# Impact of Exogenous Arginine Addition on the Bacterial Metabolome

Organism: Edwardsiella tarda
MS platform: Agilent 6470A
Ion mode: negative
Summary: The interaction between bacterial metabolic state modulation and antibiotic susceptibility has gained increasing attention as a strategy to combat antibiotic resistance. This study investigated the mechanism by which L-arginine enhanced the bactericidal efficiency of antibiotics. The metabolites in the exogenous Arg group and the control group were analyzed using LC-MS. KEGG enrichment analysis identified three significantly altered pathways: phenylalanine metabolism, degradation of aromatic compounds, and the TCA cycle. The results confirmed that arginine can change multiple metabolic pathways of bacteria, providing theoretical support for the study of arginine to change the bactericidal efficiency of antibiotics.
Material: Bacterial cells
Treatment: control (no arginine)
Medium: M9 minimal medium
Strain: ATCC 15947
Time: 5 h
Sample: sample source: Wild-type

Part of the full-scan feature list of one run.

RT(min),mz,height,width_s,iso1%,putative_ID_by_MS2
5.84,280.9521,5.7e6,5,-,
5.85,180.9884,1.6e7,8,4,
5.85,168.1020,1.2e7,4,-,
5.86,117.9273,6.9e6,148,-,
5.87,193.0498,7.7e6,5,-,C10H9O4-
5.87,305.0225,6.3e6,23,-,
5.89,138.0186,7.9e7,4,8,
5.89,241.0729,3.8e7,4,14,
5.89,323.0130,1.1e7,25,9,
5.89,309.0602,8.0e6,4,13,C13H10N4NaO4-
5.89,225.0613,5.6e6,4,-,
5.90,187.0969,7.3e7,4,11,
5.90,116.9273,5.5e7,143,-,
5.90,209.0789,2.6e7,4,9,
5.90,276.9913,1.1e7,12,7,
5.90,192.9885,9.6e6,14,-,
5.90,173.0809,6.3e6,4,-,
5.90,277.0665,5.7e6,4,-,
5.90,319.0012,5.6e6,39,-,
5.91,291.0071,1.4e7,17,-,
5.92,186.1127,9.0e6,5,9,C9H16NO3-
5.92,351.0077,5.9e6,36,-,
5.93,171.1019,8.9e7,4,11,
5.93,239.0896,1.1e7,4,13,
5.93,271.1161,7.4e6,4,-,
5.93,203.1281,7.3e6,4,-,
5.93,254.1006,6.7e6,6,12,
5.93,337.0288,5.1e6,25,-,
5.94,228.9894,5.1e6,14,-,
5.95,144.0654,5.8e6,4,-,
5.95,188.0709,5.7e6,4,-,
5.96,214.1443,1.3e7,4,12,
5.98,183.0038,1.1e7,4,-,
5.98,246.9996,6.0e6,30,-,C8H2F7O-
6.02,262.9758,5.6e6,4,-,
6.03,298.9429,3.0e8,4,5,
6.03,137.0233,1.4e8,4,9,
6.03,205.0114,1.1e7,4,-,C8H6NaO5-
6.04,355.0195,7.6e6,29,12,
6.08,308.9975,1.1e7,24,8,
6.08,339.0072,6.5e6,35,-,
6.08,204.9885,6.4e6,22,-,
6.08,165.0547,6.2e6,4,-,
6.08,368.9982,5.5e6,37,-,
6.08,401.0044,5.1e6,42,-,
6.09,201.1126,1.7e7,4,11,Sebacic acid; C10H18O4 [M-H]-
6.09,223.0945,5.6e6,4,-,
6.10,207.0655,6.3e6,4,-,C11H11O4-
6.12,296.9971,7.4e6,8,-,C8H4F3N2O7-
6.12,185.1174,5.8e6,4,-,
6.12,236.0957,5.4e6,5,-,
6.13,373.0100,9.1e6,30,11,
6.13,264.9908,8.7e6,10,-,
6.15,228.1601,3.2e7,4,13,C12H22NO3-
6.17,341.0035,1.1e7,32,10,
6.17,387.0258,5.5e6,26,-,
6.19,152.0342,8.5e6,4,-,
6.23,433.0108,5.1e6,36,-,
6.24,405.0163,6.8e6,30,-,
6.24,391.0008,6.0e6,35,-,
6.28,268.9836,5.3e6,7,-,
6.29,215.1283,1.3e7,4,11,C11H19O4-
6.29,340.1525,6.8e6,4,-,C13H27NO7P-
6.30,531.2700,8.9e6,39,-,
6.32,256.9850,7.0e6,6,-,
6.33,199.1332,8.1e6,5,-,
6.33,356.9981,6.3e6,32,-,
6.34,165.0912,3.5e8,4,11,
6.34,211.0969,1.1e7,4,-,C11H15O4-
6.34,149.0596,8.3e6,4,-,
6.34,179.0704,7.2e6,7,-,
6.34,423.0072,6.0e6,38,-,
6.34,437.0227,5.7e6,27,-,
6.34,310.0140,5.2e6,4,-,
6.35,463.2837,7.4e7,38,27,C23H44O7P-
6.36,242.1761,1.2e8,4,16,C13H24NO3-
6.36,310.1634,1.8e7,4,13,C14H25NNaO5-
6.36,264.1579,9.2e6,4,15,
6.36,295.2638,6.7e6,38,-,
6.38,358.9942,7.4e6,38,-,
6.38,227.1283,6.9e6,4,-,C12H19O4-
6.40,435.9575,4.0e7,5,7,
6.40,289.1054,7.2e6,4,14,
6.42,426.1449,6.0e6,4,24,C17H24N5O6S-
6.43,253.1442,1.3e7,4,15,
6.43,209.1540,1.3e7,4,13,
6.43,321.1314,6.6e6,4,19,C15H22NaO6-
6.44,374.2453,1.4e8,4,25,
6.44,420.2506,5.7e7,4,25,
6.47,341.9847,5.4e6,4,-,
6.48,193.0862,1.3e7,4,12,
6.48,207.1020,1.3e7,4,14,
6.51,229.1440,9.6e6,4,13,
6.54,484.2677,1.1e7,5,22,
6.56,318.9800,7.0e6,6,-,
6.62,455.2414,1.0e7,7,24,
6.66,309.1706,8.5e6,4,17,
6.71,293.1758,1.4e7,4,18,
6.71,236.1050,5.7e6,4,-,
6.72,239.1284,5.7e6,4,13,C13H19O4-
6.77,243.1598,8.5e6,4,16,
6.82,263.1651,7.8e6,4,16,C16H23O3-
6.84,464.2421,3.7e7,5,22,
6.84,532.2290,5.8e6,5,25,
6.92,466.2577,3.6e7,4,24,
6.92,534.2447,6.1e6,5,24,
6.97,285.1264,4.1e7,5,15,
6.97,435.2153,2.2e7,10,22,
6.97,353.1132,5.4e6,6,17,
6.98,112.9845,8.1e7,105,-,
6.98,174.9553,2.0e7,146,-,
6.98,180.9722,1.6e7,134,-,
7.00,194.0818,3.7e7,4,12,C10H12NO3-
7.06,437.2310,1.9e7,10,22,
7.17,248.9604,2.3e7,129,5,
7.21,269.1310,7.3e6,5,15,
7.25,266.1033,1.2e7,4,15,
7.26,464.2866,3.2e7,18,18,
7.26,531.2702,1.6e7,16,-,
7.31,463.2841,1.1e8,19,-,C23H44O7P-
7.31,233.1542,1.0e7,4,15,
7.37,112.9849,6.7e7,2,-,
7.38,316.9478,1.9e7,120,-,
7.38,384.9351,9.7e6,107,-,
7.38,452.9224,5.7e6,106,-,
7.44,396.2159,2.9e7,4,20,
7.44,464.2025,5.1e6,4,19,
7.47,112.9847,7.6e7,3,-,
7.47,130.9431,3.1e7,129,-,
7.48,115.9195,3.9e7,137,-,
7.48,242.9431,6.6e6,132,-,
7.59,484.2324,3.7e7,5,23,
7.61,396.2162,5.6e7,5,20,
7.61,464.2025,9.6e6,4,20,
7.62,112.9848,7.4e7,2,-,
7.67,221.1542,7.3e6,4,14,
7.69,422.2318,1.4e8,4,25,
7.69,490.2190,2.7e7,4,21,
7.69,225.1855,1.1e7,4,15,
7.69,558.2060,7.5e6,4,24,
7.75,112.9848,6.9e7,3,-,
7.80,112.9844,6.9e7,10,-,
7.83,453.2255,1.4e7,5,24,
7.86,367.1887,1.7e7,6,18,C16H32O7P-
7.87,422.2314,3.1e8,4,22,
7.87,490.2190,4.5e7,5,22,
7.87,558.2058,1.2e7,5,23,
7.87,225.1853,8.3e6,5,13,
7.87,626.1935,6.4e6,5,23,
7.89,466.2576,3.9e7,4,24,C21H41NO8P-
7.92,250.1446,1.3e7,4,-,
7.94,112.9846,6.8e7,2,-,
7.99,249.1528,7.9e7,5,14,
7.99,112.9844,6.4e7,5,-,
7.99,317.1399,7.3e6,5,13,
8.01,367.1888,1.3e7,6,19,C16H32O7P-
8.02,112.9849,6.1e7,2,-,
8.02,410.2308,6.2e6,4,20,
8.03,453.2257,1.2e7,6,22,
8.10,586.3015,5.1e7,5,29,
8.10,497.2518,7.8e6,5,23,
8.10,436.2458,5.7e6,6,24,
8.12,265.1480,7.5e7,6,15,C12H26O4S [M-H]-
8.12,333.1350,6.4e6,6,13,
8.17,225.1854,1.0e7,5,14,
8.17,461.1917,8.7e6,4,23,
8.18,393.2053,8.3e7,5,22,
8.18,132.9222,1.0e7,165,-,
8.19,106.0616,6.3e6,2,-,
8.20,560.2209,1.5e7,4,-,
8.20,628.2091,7.4e6,4,24,C28H32FN7O7P-
8.22,492.2340,9.0e7,9,23,
8.23,939.4715,5.7e6,7,47,
8.24,227.2012,2.3e8,5,16,
8.24,214.0476,7.6e6,5,-,
8.25,424.2469,3.3e9,5,19,
8.25,849.5030,2.2e8,4,43,
8.25,524.1710,3.8e7,4,31,
8.25,871.4836,2.5e7,6,-,
8.25,1274.7562,1.8e7,4,59,
8.25,106.0638,1.5e7,5,-,
8.25,482.2506,8.4e6,5,23,C21H41NO9P-
8.25,106.3123,6.5e6,5,-,
8.25,106.0615,3.6e7,5,-,
8.25,425.2834,5.6e6,5,-,
8.26,426.8713,9.5e6,3,-,
8.26,421.6465,9.2e6,3,-,
8.27,872.4872,1.1e7,6,-,
8.27,438.2617,5.6e6,5,-,
8.29,424.4179,5.6e6,3,-,
8.30,100.9324,1.2e7,166,-,
8.31,586.3001,1.1e8,5,29,
8.31,436.2450,1.0e7,6,22,
8.31,628.2090,7.2e6,4,-,
8.31,612.3153,3.4e7,6,30,C27H51NO12P-
8.31,437.2299,1.3e7,5,21,
8.34,393.2052,6.9e7,6,22,
8.34,556.2885,8.7e6,5,26,
8.34,384.9347,5.6e6,7,8,
8.35,112.9844,4.9e7,7,3,
